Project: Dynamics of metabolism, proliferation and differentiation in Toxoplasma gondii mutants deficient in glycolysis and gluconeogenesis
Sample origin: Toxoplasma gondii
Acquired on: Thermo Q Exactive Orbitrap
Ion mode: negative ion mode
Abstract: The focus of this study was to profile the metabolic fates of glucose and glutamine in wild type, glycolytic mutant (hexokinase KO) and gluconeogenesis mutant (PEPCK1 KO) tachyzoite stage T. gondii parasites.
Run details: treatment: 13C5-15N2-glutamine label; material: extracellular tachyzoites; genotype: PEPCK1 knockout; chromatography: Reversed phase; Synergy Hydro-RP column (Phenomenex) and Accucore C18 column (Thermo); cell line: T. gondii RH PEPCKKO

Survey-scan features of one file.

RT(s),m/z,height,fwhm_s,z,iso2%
55,197.807,4.4e5,2,-,-
55,195.810,3.7e5,2,-,-
56,255.822,5.5e5,2,-,-
56,257.819,5.4e5,2,-,-
56,205.839,5.3e5,2,-,-
56,170.832,1.5e6,2,1,57
56,168.835,1.0e6,2,-,-
56,207.836,5.3e5,2,-,-
57,174.955,1.2e7,3,1,1
57,158.977,1.1e7,3,1,14
57,288.936,6.8e6,2,1,14
57,272.959,6.7e6,2,1,26
57,304.914,2.3e6,2,1,-
57,402.916,1.8e6,2,1,24
57,418.894,1.5e6,2,1,13
57,170.870,1.4e6,2,1,61
57,262.930,1.4e6,2,1,62
57,148.948,1.2e6,3,-,-
57,278.907,1.0e6,2,1,45
57,126.880,1.0e6,2,-,-
57,215.868,9.3e5,2,-,-
57,470.904,7.1e5,2,1,33
57,486.881,7.0e5,2,1,20
57,128.877,6.5e5,2,-,-
57,146.960,6.0e5,3,-,-
57,386.939,5.7e5,2,-,-
57,217.865,5.6e5,2,-,-
57,225.897,5.6e5,2,-,-
57,532.875,5.1e5,2,1,34
57,434.871,4.8e5,2,-,-
57,150.946,4.6e5,3,1,11
57,548.852,3.8e5,2,1,19
57,356.924,1.6e6,2,1,12
57,130.982,1.4e6,3,1,14
57,159.978,1.2e6,4,1,5
57,340.946,8.1e5,2,1,25
57,372.901,7.1e5,3,-,-
57,178.977,4.4e5,1,-,-
58,554.869,3.9e5,2,1,-
58,216.936,3.8e5,4,1,-
